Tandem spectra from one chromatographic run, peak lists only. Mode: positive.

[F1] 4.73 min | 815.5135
m_z = [133.0827, 177.1119, 737.5045, 811.5520, 812.5497, 813.4894, 815.5131];
relInt = [1, 1, 1, 1, 1, 1, 100];

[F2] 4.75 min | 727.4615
m_z = [133.0834, 177.1096, 221.1388, 641.3514, 644.4952, 649.4498, 650.4534, 651.4559, 725.4494, 727.4600];
relInt = [1, 1, 1, 1, 1, 27, 8, 2, 1, 100];

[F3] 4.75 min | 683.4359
m_z = [89.0546, 133.0850, 177.1108, 221.1378, 583.4375, 597.3218, 600.4698, 601.4708, 605.4233, 606.4258, 607.4269, 680.4716, 681.4161, 683.4343];
relInt = [1, 1, 1, 1, 1, 1, 1, 1, 26, 8, 1, 1, 1, 100];

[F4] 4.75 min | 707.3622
m_z = [89.0555, 133.0829, 177.1102, 221.1362, 247.2057, 257.2461, 291.2328, 335.2564, 459.2801, 587.4130, 627.4704, 628.4702, 705.4783, 707.3636];
relInt = [8, 11, 7, 2, 2, 3, 4, 2, 2, 4, 15, 4, 32, 100];

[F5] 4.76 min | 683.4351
m_z = [89.0540, 133.0836, 177.1112, 583.4432, 597.3218, 600.4694, 601.4716, 605.4237, 606.4247, 607.4271, 680.4531, 681.3281, 681.4161, 683.4323];
relInt = [1, 2, 1, 1, 1, 1, 1, 23, 6, 1, 1, 1, 1, 100];

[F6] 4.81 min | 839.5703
m_z = [177.1141, 835.6187, 836.6281, 837.5521, 839.5706];
relInt = [1, 2, 1, 3, 100];

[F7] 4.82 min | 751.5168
m_z = [748.5671, 749.4985, 751.5173];
relInt = [1, 3, 100];

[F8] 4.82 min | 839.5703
m_z = [835.6143, 836.6220, 837.5532, 839.5696];
relInt = [2, 1, 2, 100];

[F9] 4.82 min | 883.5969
m_z = [133.0840, 879.6453, 880.6495, 881.5795, 883.5964];
relInt = [1, 2, 1, 1, 100];

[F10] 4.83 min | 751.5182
m_z = [747.5626, 749.5025, 751.5181];
relInt = [1, 2, 100];

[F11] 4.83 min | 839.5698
m_z = [835.6174, 836.6260, 837.5547, 837.6133, 839.5696];
relInt = [2, 1, 2, 1, 100];

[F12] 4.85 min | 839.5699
m_z = [835.6198, 836.6185, 837.5535, 839.5695];
relInt = [2, 1, 4, 100];

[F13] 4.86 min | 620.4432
m_z = [540.0093, 617.4240, 618.4271, 620.4426];
relInt = [3, 5, 2, 100];

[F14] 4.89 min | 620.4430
m_z = [540.0071, 620.4429];
relInt = [3, 100];

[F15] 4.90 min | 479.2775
m_z = [136.9968, 191.0085, 193.0591, 219.0038, 237.0136, 249.1216, 275.0682, 293.0777, 349.1422, 350.1423, 405.2065, 423.2162, 465.3769, 479.2775];
relInt = [36, 6, 15, 100, 9, 6, 27, 32, 54, 10, 29, 23, 8, 57];

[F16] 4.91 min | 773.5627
m_z = [85.0963, 89.0547, 113.1303, 117.0874, 133.0826, 177.1100, 183.2101, 221.1373, 265.1650, 271.2634, 309.1910, 315.2894, 591.3539, 773.5627];
relInt = [9, 31, 8, 10, 64, 44, 19, 20, 8, 17, 8, 23, 11, 100];

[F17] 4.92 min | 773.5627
m_z = [85.0951, 89.0549, 117.0866, 133.0830, 177.1108, 183.2089, 221.1382, 227.2372, 265.1631, 271.2632, 309.1904, 315.2885, 591.3609, 773.5618];
relInt = [8, 33, 9, 71, 58, 17, 16, 10, 10, 19, 9, 16, 13, 100];

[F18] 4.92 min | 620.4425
m_z = [540.0049, 620.4426];
relInt = [2, 100];

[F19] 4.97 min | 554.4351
m_z = [85.0959, 89.0548, 99.1123, 113.1292, 133.0829, 177.1105, 183.2095, 221.1374, 227.2358, 271.2634, 283.1743, 315.2899, 371.2277, 554.4349];
relInt = [14, 63, 9, 10, 100, 58, 17, 19, 8, 16, 8, 14, 42, 32];

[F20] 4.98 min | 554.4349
m_z = [85.0964, 89.0550, 99.1131, 113.1288, 127.1462, 133.0829, 177.1101, 183.2092, 221.1368, 271.2637, 315.2911, 327.2027, 371.2275, 554.4336];
relInt = [10, 64, 10, 9, 9, 100, 62, 21, 19, 18, 14, 8, 45, 28];

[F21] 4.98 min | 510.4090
m_z = [85.0965, 89.0551, 99.1131, 113.1290, 133.0828, 134.0864, 177.1105, 183.2092, 221.1384, 271.2636, 283.1758, 315.2889, 327.2014, 510.4100];
relInt = [13, 63, 11, 11, 100, 9, 50, 18, 14, 15, 9, 10, 51, 25];

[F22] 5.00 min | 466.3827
m_z = [85.0967, 89.0551, 99.1127, 113.1286, 127.1450, 133.0829, 177.1105, 183.2097, 239.1487, 271.2649, 283.1747, 284.1790, 315.2896, 466.3823];
relInt = [15, 76, 10, 13, 8, 100, 48, 15, 10, 12, 73, 16, 9, 29];

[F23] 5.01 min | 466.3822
m_z = [85.0962, 89.0549, 99.1120, 113.1282, 127.1451, 133.0828, 134.0857, 177.1102, 183.2094, 271.2623, 283.1746, 284.1770, 315.2906, 466.3821];
relInt = [14, 80, 12, 13, 8, 100, 9, 51, 21, 17, 82, 14, 8, 29];

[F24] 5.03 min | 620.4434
m_z = [540.0082, 620.4434];
relInt = [2, 100];

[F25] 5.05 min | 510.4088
m_z = [85.0960, 89.0548, 99.1129, 133.0828, 177.1106, 183.2091, 221.1360, 227.2358, 239.1490, 271.2639, 315.2893, 327.2014, 328.2053, 510.4097];
relInt = [12, 75, 10, 100, 48, 19, 14, 8, 10, 13, 11, 61, 9, 21];

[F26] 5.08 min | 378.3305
m_z = [85.0961, 89.0547, 99.1116, 107.0658, 127.1447, 133.0831, 134.0871, 151.0942, 177.1099, 183.2085, 195.1214, 196.1253, 271.2616, 378.3296];
relInt = [12, 51, 5, 6, 5, 46, 4, 6, 16, 7, 100, 11, 4, 15];

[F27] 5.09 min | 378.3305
m_z = [85.0964, 89.0551, 107.0658, 113.1288, 127.1440, 133.0822, 151.0945, 177.1110, 183.2103, 195.1211, 196.1237, 197.1279, 271.2626, 378.3314];
relInt = [5, 40, 6, 5, 4, 44, 9, 13, 4, 100, 9, 3, 3, 10];

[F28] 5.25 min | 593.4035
m_z = [411.3627, 412.3657, 413.3680, 429.3731, 590.4318, 591.4249, 593.4034];
relInt = [100, 28, 5, 7, 10, 7, 33];

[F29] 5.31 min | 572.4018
m_z = [81.0258, 117.0871, 157.1007, 175.1315, 176.1324, 186.1218, 215.1456, 233.1767, 244.1646, 291.2137, 313.1987, 389.2490, 505.3377, 569.3952];
relInt = [29, 68, 59, 27, 13, 100, 21, 24, 19, 16, 14, 25, 24, 21];

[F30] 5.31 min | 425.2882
m_z = [424.3147, 425.2880];
relInt = [1, 100];

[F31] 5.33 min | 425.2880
m_z = [83.0864, 135.1135, 173.1355, 180.9848, 181.1638, 199.0010, 199.1418, 292.2627, 381.3297, 408.3692, 409.3147, 411.3474, 423.3226, 425.2878];
relInt = [1, 1, 1, 3, 1, 1, 1, 1, 1, 1, 2, 1, 1, 100];

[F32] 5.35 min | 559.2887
m_z = [108.0822, 115.0705, 117.0844, 137.1050, 157.1242, 175.1323, 233.1760, 479.3294, 479.4030, 539.3956, 556.3850, 557.3470, 557.3986, 559.2901];
relInt = [3, 2, 2, 2, 1, 4, 1, 2, 1, 1, 3, 3, 4, 100];

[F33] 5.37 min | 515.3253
m_z = [89.0552, 133.0836, 177.1109, 197.2260, 239.1490, 240.1507, 241.2513, 285.2792, 435.3685, 436.3712, 437.3756, 512.3607, 513.3208, 513.3667];
relInt = [14, 21, 13, 4, 27, 5, 4, 6, 100, 25, 6, 5, 12, 10];

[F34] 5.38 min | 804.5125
m_z = [133.0841, 283.2628, 342.3330, 365.1401, 377.2088, 683.3912, 785.5626, 800.6042, 801.5287, 801.6049, 802.0350, 802.4338, 802.5700, 804.5118];
relInt = [4, 11, 3, 3, 3, 3, 3, 4, 6, 3, 12, 4, 9, 100];

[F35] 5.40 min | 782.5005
m_z = [89.0536, 133.0841, 177.1105, 283.2646, 337.1106, 365.1398, 443.3223, 778.5399, 779.5528, 780.0196, 780.4285, 780.5450, 780.9277, 782.4982];
relInt = [3, 2, 2, 5, 2, 2, 2, 2, 15, 10, 4, 15, 3, 100];

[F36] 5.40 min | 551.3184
m_z = [193.1101, 287.1472, 449.2509, 450.2520, 451.2646, 477.1424, 477.2424, 478.2507, 495.2569, 516.4103, 548.3494, 549.3015, 549.3816, 551.3211];
relInt = [2, 1, 4, 1, 2, 1, 3, 2, 2, 1, 3, 7, 3, 100];

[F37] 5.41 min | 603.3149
m_z = [81.0259, 117.0874, 157.1002, 175.1295, 186.1231, 215.1440, 233.1730, 244.1664, 273.1888, 483.3632, 523.4183, 601.3094, 601.4023, 603.3151];
relInt = [3, 9, 3, 5, 9, 4, 2, 2, 2, 2, 2, 2, 3, 100];

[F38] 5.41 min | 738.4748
m_z = [89.0556, 133.0824, 177.1104, 221.1375, 276.1485, 283.2634, 574.4697, 735.3911, 735.5226, 735.9914, 736.4032, 736.5037, 736.8998, 738.4746];
relInt = [4, 3, 2, 1, 1, 3, 2, 3, 9, 7, 3, 12, 3, 100];

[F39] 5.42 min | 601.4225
m_z = [81.0255, 117.0875, 157.0992, 175.1310, 186.1227, 215.1433, 233.1758, 244.1662, 273.1867, 291.2161, 447.2925, 523.4209, 563.3781, 599.4335];
relInt = [40, 94, 32, 54, 100, 49, 29, 44, 24, 17, 23, 70, 16, 36];

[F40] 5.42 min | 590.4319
m_z = [87.0378, 99.0759, 108.0822, 117.0869, 137.1030, 146.1098, 166.1250, 175.1305, 204.1512, 233.1732, 291.2151, 429.3718, 587.4105, 588.4109];
relInt = [11, 16, 47, 95, 38, 17, 16, 100, 27, 62, 15, 13, 29, 12];

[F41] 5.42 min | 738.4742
m_z = [735.3910, 735.5209, 735.9984, 736.3956, 736.5231, 738.4722];
relInt = [10, 100, 5, 8, 47, 46];

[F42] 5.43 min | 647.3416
m_z = [133.0810, 337.1047, 527.3907, 528.3953, 567.4518, 645.4170, 647.3418];
relInt = [1, 1, 2, 1, 1, 1, 100];

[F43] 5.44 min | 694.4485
m_z = [571.4234, 691.3674, 691.4963, 691.9702, 692.3710, 692.4968, 692.8766, 694.4472];
relInt = [3, 100, 45, 7, 41, 25, 2, 97];

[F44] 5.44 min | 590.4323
m_z = [87.0390, 99.0765, 101.0926, 108.0814, 115.0706, 117.0872, 137.1032, 166.1247, 175.1305, 204.1522, 233.1764, 262.1958, 587.4124, 588.4142];
relInt = [6, 5, 5, 21, 5, 35, 19, 11, 33, 9, 14, 5, 100, 44];

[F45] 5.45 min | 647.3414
m_z = [89.0542, 133.0824, 177.1098, 337.1047, 527.3920, 528.3946, 567.3821, 567.4443, 568.4470, 644.4597, 645.4514, 647.3411];
relInt = [1, 1, 1, 1, 2, 1, 1, 2, 1, 1, 1, 100];

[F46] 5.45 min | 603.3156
m_z = [89.0555, 117.0861, 133.0829, 157.1002, 175.1306, 177.1087, 186.1235, 215.1437, 233.1743, 327.1999, 483.3614, 523.4207, 524.4216, 603.3152];
relInt = [3, 2, 4, 2, 2, 3, 4, 2, 1, 1, 2, 11, 3, 100];

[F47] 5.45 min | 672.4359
m_z = [89.0545, 133.0834, 144.0748, 177.1094, 589.4297, 590.4314, 591.4362, 592.4390, 669.4799, 669.5143, 669.9506, 670.4617, 670.5323, 672.4348];
relInt = [5, 9, 2, 4, 91, 41, 7, 2, 2, 4, 6, 4, 2, 100];

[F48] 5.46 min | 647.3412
m_z = [89.0551, 133.0830, 177.1097, 337.1059, 527.3934, 567.4464, 568.4502, 639.4319, 645.4517, 647.3417];
relInt = [1, 1, 1, 1, 2, 3, 1, 1, 1, 100];

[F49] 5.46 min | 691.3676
m_z = [133.0829, 571.4164, 572.4214, 611.4642, 688.4755, 689.4825, 691.3670];
relInt = [1, 2, 1, 1, 1, 1, 100];

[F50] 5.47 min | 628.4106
m_z = [89.0552, 133.0828, 177.1107, 545.4024, 546.4062, 547.4065, 625.4893, 625.9351, 626.4315, 628.4080];
relInt = [5, 5, 6, 97, 37, 5, 2, 5, 3, 100];

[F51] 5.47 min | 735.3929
m_z = [309.2810, 615.4424, 616.4361, 633.4560, 650.4201, 655.4951, 731.4927, 731.5272, 731.9648, 732.5248, 733.4399, 733.5026, 735.3930];
relInt = [2, 3, 1, 1, 1, 1, 2, 1, 1, 2, 1, 1, 100];

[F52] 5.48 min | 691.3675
m_z = [133.0837, 309.2812, 571.4177, 572.4276, 589.4299, 611.4728, 612.4758, 688.4533, 688.4947, 689.4210, 689.4806, 691.3666];
relInt = [1, 1, 2, 1, 1, 2, 1, 1, 1, 1, 1, 100];

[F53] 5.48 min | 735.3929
m_z = [309.2769, 615.4483, 616.4631, 634.4536, 635.4578, 655.5143, 731.5265, 732.4996, 733.5223, 735.3922];
relInt = [1, 4, 1, 1, 1, 1, 3, 1, 1, 100];

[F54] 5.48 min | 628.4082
m_z = [133.0820, 545.4019, 546.4055, 547.4102, 625.4248, 625.9324, 626.4203, 626.8387, 628.4085];
relInt = [4, 94, 38, 8, 3, 5, 3, 2, 100];

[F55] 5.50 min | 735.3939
m_z = [133.0861, 337.1048, 615.4453, 616.4437, 634.4604, 655.4957, 656.5020, 731.5255, 732.5229, 733.5399, 735.3928];
relInt = [1, 1, 4, 2, 1, 1, 1, 2, 1, 1, 100];

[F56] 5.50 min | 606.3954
m_z = [89.0552, 133.0862, 177.1111, 210.1144, 309.2778, 327.2015, 523.4224, 595.4018, 603.3199, 603.4438, 603.9213, 604.3348, 604.4472, 606.3954];
relInt = [3, 4, 3, 3, 10, 3, 5, 2, 3, 66, 4, 2, 29, 100];

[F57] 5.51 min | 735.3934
m_z = [133.0817, 299.0594, 337.1032, 615.4382, 616.4450, 634.4575, 655.4989, 656.4980, 731.5250, 732.5235, 733.4969, 735.3932];
relInt = [1, 1, 1, 2, 1, 1, 3, 1, 2, 1, 1, 100];

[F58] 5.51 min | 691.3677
m_z = [89.0559, 133.0811, 177.1106, 309.2801, 415.2487, 571.4171, 572.4258, 611.4722, 612.4628, 688.4866, 689.4828, 691.3668];
relInt = [1, 1, 1, 1, 1, 3, 1, 3, 1, 1, 2, 100];

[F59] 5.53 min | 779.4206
m_z = [89.0538, 133.0827, 337.1034, 659.4703, 677.4820, 678.4854, 679.4849, 699.5282, 700.5407, 775.4598, 775.5457, 776.5560, 777.5289, 779.4182];
relInt = [1, 1, 1, 1, 1, 2, 1, 1, 1, 1, 3, 2, 4, 100];

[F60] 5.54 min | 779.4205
m_z = [117.0859, 383.3200, 659.4727, 660.4706, 677.4819, 678.4885, 679.4852, 699.5190, 700.5264, 701.5384, 775.5516, 776.5609, 777.5536, 779.4202];
relInt = [1, 1, 3, 1, 1, 3, 2, 1, 1, 1, 5, 4, 4, 100];

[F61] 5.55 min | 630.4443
m_z = [81.0261, 99.0748, 117.0871, 157.1005, 175.1319, 186.1227, 215.1443, 233.1749, 244.1658, 273.1871, 389.2495, 447.2939, 505.3364, 627.4475];
relInt = [30, 18, 89, 30, 44, 100, 64, 33, 42, 24, 20, 17, 15, 17];

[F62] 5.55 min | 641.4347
m_z = [133.0819, 186.1234, 215.1448, 325.2027, 337.1099, 389.2414, 503.3025, 630.4446, 638.4346, 638.9615, 639.3968, 639.4405, 639.8821, 641.4355];
relInt = [1, 2, 1, 1, 1, 1, 1, 1, 1, 1, 4, 3, 1, 100];

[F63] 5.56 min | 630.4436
m_z = [99.0768, 115.0724, 117.0870, 157.1023, 175.1319, 186.1227, 215.1436, 233.1742, 244.1661, 273.1877, 389.2498, 447.2945, 505.3334, 563.3777];
relInt = [16, 19, 55, 39, 47, 100, 61, 27, 42, 20, 23, 14, 19, 15];

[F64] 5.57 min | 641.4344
m_z = [81.0251, 157.0988, 157.1209, 175.1319, 215.1453, 244.1667, 273.1887, 325.1961, 338.1101, 638.3440, 638.4410, 639.4150, 639.4484, 641.4351];
relInt = [1, 1, 1, 1, 2, 1, 1, 1, 1, 1, 1, 3, 3, 100];

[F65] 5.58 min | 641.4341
m_z = [117.0863, 157.1000, 175.1295, 273.1872, 325.2043, 638.3382, 638.4229, 638.4681, 638.4995, 638.9675, 639.4005, 639.4396, 639.6332, 641.4340];
relInt = [2, 1, 2, 2, 1, 1, 2, 2, 2, 1, 3, 5, 1, 100];

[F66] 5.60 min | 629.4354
m_z = [81.0260, 99.0760, 115.0711, 117.0886, 175.1302, 185.1154, 186.1226, 214.1359, 215.1455, 243.1565, 387.2364, 389.2528, 445.2816, 627.4553];
relInt = [34, 36, 95, 35, 36, 100, 46, 53, 56, 28, 28, 28, 32, 44];

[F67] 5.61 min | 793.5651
m_z = [177.1085, 217.1031, 299.0628, 300.0594, 365.1391, 449.3262, 789.4440, 789.5552, 790.5114, 790.5757, 791.4752, 791.5582, 791.9880, 793.5653];
relInt = [1, 1, 4, 1, 1, 1, 1, 2, 1, 2, 1, 4, 1, 100];

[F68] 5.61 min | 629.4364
m_z = [115.0715, 117.0883, 156.0935, 175.1308, 185.1130, 214.1364, 243.1567, 244.1636, 387.2317, 626.2733, 626.4135, 626.9124, 627.2669, 627.4385];
relInt = [86, 35, 81, 43, 100, 54, 36, 34, 41, 40, 52, 42, 53, 81];

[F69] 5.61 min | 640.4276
m_z = [186.1279, 306.1564, 311.2982, 317.1875, 325.1993, 326.2038, 337.1116, 487.3612, 637.3408, 637.4484, 637.5045, 638.3726, 638.4720, 640.4272];
relInt = [3, 4, 2, 3, 5, 2, 3, 2, 7, 4, 2, 5, 3, 100];

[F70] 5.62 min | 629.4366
m_z = [81.0265, 99.0768, 115.0723, 117.0877, 156.0922, 185.1145, 214.1350, 311.1827, 445.2707, 626.2717, 626.4072, 626.9167, 627.2709, 627.4255];
relInt = [25, 16, 30, 19, 22, 38, 46, 13, 13, 63, 100, 55, 32, 54];

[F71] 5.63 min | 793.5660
m_z = [184.0723, 281.0483, 299.0638, 337.1093, 477.3495, 483.3671, 533.3669, 789.4418, 789.5649, 790.5029, 790.5750, 791.5199, 791.5756, 793.5627];
relInt = [3, 4, 16, 6, 4, 4, 4, 3, 16, 9, 12, 11, 13, 100];

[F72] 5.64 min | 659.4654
m_z = [117.0875, 157.0993, 175.1308, 186.1209, 215.1428, 233.1748, 244.1687, 273.1898, 291.2179, 389.2485, 656.4216, 656.5352, 656.9365, 657.4407];
relInt = [57, 55, 59, 68, 52, 46, 55, 35, 51, 31, 38, 31, 45, 100];

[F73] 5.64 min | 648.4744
m_z = [108.0809, 117.0872, 137.1034, 166.1262, 175.1313, 204.1536, 233.1737, 278.9906, 291.2123, 337.1041, 338.1082, 645.3798, 645.4543, 646.4626];
relInt = [25, 55, 15, 11, 46, 23, 19, 15, 14, 100, 16, 17, 29, 19];

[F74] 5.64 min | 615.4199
m_z = [81.0267, 87.0394, 117.0867, 137.1005, 200.1202, 203.1263, 229.1365, 258.1624, 597.5068, 612.4155, 612.9184, 613.4308, 613.4662, 615.4290];
relInt = [71, 84, 36, 34, 100, 54, 41, 32, 30, 74, 34, 76, 73, 91];

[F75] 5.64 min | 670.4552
m_z = [133.0807, 157.1007, 213.1018, 365.1422, 407.2018, 617.2934, 666.4545, 667.3912, 667.4222, 667.5112, 668.3946, 668.5208, 668.9069, 670.4553];
relInt = [2, 2, 2, 4, 4, 2, 2, 4, 4, 18, 3, 12, 2, 100];

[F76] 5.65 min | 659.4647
m_z = [81.0259, 117.0872, 157.1007, 175.1309, 186.1228, 215.1435, 233.1732, 244.1655, 273.1873, 389.2508, 656.0773, 656.4099, 657.4815, 659.4669];
relInt = [30, 96, 38, 61, 100, 32, 29, 37, 25, 23, 22, 17, 30, 20];

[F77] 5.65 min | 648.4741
m_z = [99.0769, 108.0815, 117.0875, 137.1053, 157.1208, 175.1321, 204.1538, 233.1744, 291.2173, 337.1038, 367.2665, 645.3870, 645.4742, 646.4757];
relInt = [35, 40, 78, 42, 17, 100, 38, 71, 29, 100, 14, 18, 27, 17];

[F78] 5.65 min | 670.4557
m_z = [117.0862, 157.1005, 175.1299, 186.1242, 215.1439, 244.1626, 365.1423, 407.2007, 667.3569, 667.4321, 667.5094, 668.3848, 668.4964, 670.4554];
relInt = [3, 1, 2, 1, 3, 2, 1, 1, 1, 5, 8, 1, 4, 100];

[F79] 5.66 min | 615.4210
m_z = [87.0387, 115.0711, 117.0877, 133.0813, 145.0812, 200.1214, 229.1394, 596.4838, 612.4116, 612.5040, 612.9044, 613.4211, 613.4623, 615.4284];
relInt = [100, 24, 23, 21, 25, 61, 62, 22, 40, 23, 45, 39, 51, 78];

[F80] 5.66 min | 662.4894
m_z = [117.0867, 157.1008, 175.1318, 186.1216, 215.1428, 233.1745, 244.1644, 273.1872, 302.2096, 389.2540, 447.2944, 505.3326, 563.3743, 662.4918];
relInt = [63, 37, 28, 66, 34, 15, 24, 27, 16, 21, 14, 20, 14, 100];

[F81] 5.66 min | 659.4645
m_z = [81.0255, 99.0767, 117.0872, 157.1013, 175.1311, 186.1222, 215.1440, 233.1729, 244.1660, 273.1873, 302.2079, 447.2966, 656.4152, 657.4824];
relInt = [25, 27, 93, 26, 50, 100, 87, 36, 47, 37, 27, 27, 21, 24];

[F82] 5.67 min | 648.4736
m_z = [99.0751, 108.0820, 117.0869, 137.1040, 157.1184, 166.1263, 175.1303, 204.1519, 233.1746, 262.1954, 291.2148, 337.1042, 349.2566, 425.3134];
relInt = [16, 52, 89, 71, 16, 24, 100, 47, 71, 17, 22, 42, 18, 14];

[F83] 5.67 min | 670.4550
m_z = [175.1306, 186.1232, 215.1436, 255.1569, 563.3890, 621.4166, 659.9645, 667.3589, 667.3923, 667.4595, 667.5050, 667.8914, 668.5072, 670.4551];
relInt = [1, 1, 1, 1, 1, 1, 1, 1, 1, 2, 3, 1, 2, 100];

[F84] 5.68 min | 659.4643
m_z = [99.0769, 117.0876, 157.1010, 175.1301, 186.1225, 215.1435, 233.1745, 244.1646, 273.1870, 302.2094, 389.2538, 447.2936, 563.3756, 657.4855];
relInt = [19, 66, 40, 48, 100, 67, 37, 57, 24, 31, 27, 19, 20, 20];

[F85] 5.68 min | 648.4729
m_z = [87.0393, 99.0757, 108.0815, 115.0714, 117.0872, 137.1037, 166.1254, 175.1309, 195.1466, 204.1525, 233.1744, 262.1947, 291.2177, 337.1048];
relInt = [18, 18, 84, 25, 92, 58, 35, 100, 19, 44, 64, 24, 24, 39];

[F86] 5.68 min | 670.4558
m_z = [117.0880, 157.1027, 186.1229, 233.1750, 244.1636, 271.2631, 331.7375, 667.4446, 667.5051, 667.9108, 667.9856, 668.4009, 668.4640, 670.4557];
relInt = [2, 2, 1, 1, 1, 1, 1, 2, 2, 1, 1, 1, 1, 100];

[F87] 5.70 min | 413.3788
m_z = [135.1132, 145.0947, 147.1136, 161.1281, 173.1297, 275.2752, 297.2655, 393.3480, 394.3654, 395.3646, 396.3667, 411.3178, 411.3585, 413.3812];
relInt = [14, 18, 24, 23, 33, 17, 22, 41, 21, 66, 19, 100, 55, 59];

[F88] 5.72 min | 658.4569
m_z = [81.0257, 115.0722, 117.0873, 157.1005, 175.1320, 185.1150, 186.1223, 214.1376, 215.1448, 243.1581, 244.1641, 273.1865, 387.2348, 655.4360];
relInt = [34, 70, 52, 45, 61, 100, 96, 68, 69, 39, 43, 32, 32, 43];

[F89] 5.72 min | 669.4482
m_z = [115.0708, 145.1212, 146.1246, 175.1248, 311.1814, 365.1402, 389.2516, 665.4495, 666.4382, 666.7416, 666.9683, 667.0892, 667.5067, 669.4468];
relInt = [2, 2, 1, 2, 2, 2, 2, 2, 12, 2, 2, 2, 6, 100];

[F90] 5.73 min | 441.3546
m_z = [119.0813, 173.1284, 215.1520, 233.1526, 235.1632, 301.2161, 421.3713, 423.3200, 425.3504, 427.3392, 432.7110, 438.3482, 439.3506, 441.3572];
relInt = [2, 3, 2, 2, 2, 2, 3, 6, 2, 2, 2, 2, 8, 100];

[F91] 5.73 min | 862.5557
m_z = [89.0557, 133.0855, 420.2887, 445.2407, 858.5690, 858.6365, 859.4482, 859.5576, 859.6027, 860.0221, 860.0790, 860.5072, 860.5626, 862.5516];
relInt = [4, 4, 3, 6, 3, 5, 4, 8, 11, 3, 8, 3, 13, 100];

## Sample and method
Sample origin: Homo sapiens
Instrument: maXis
Sample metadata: material: skin; clinical group: healthy
Data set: DrugMetabolism
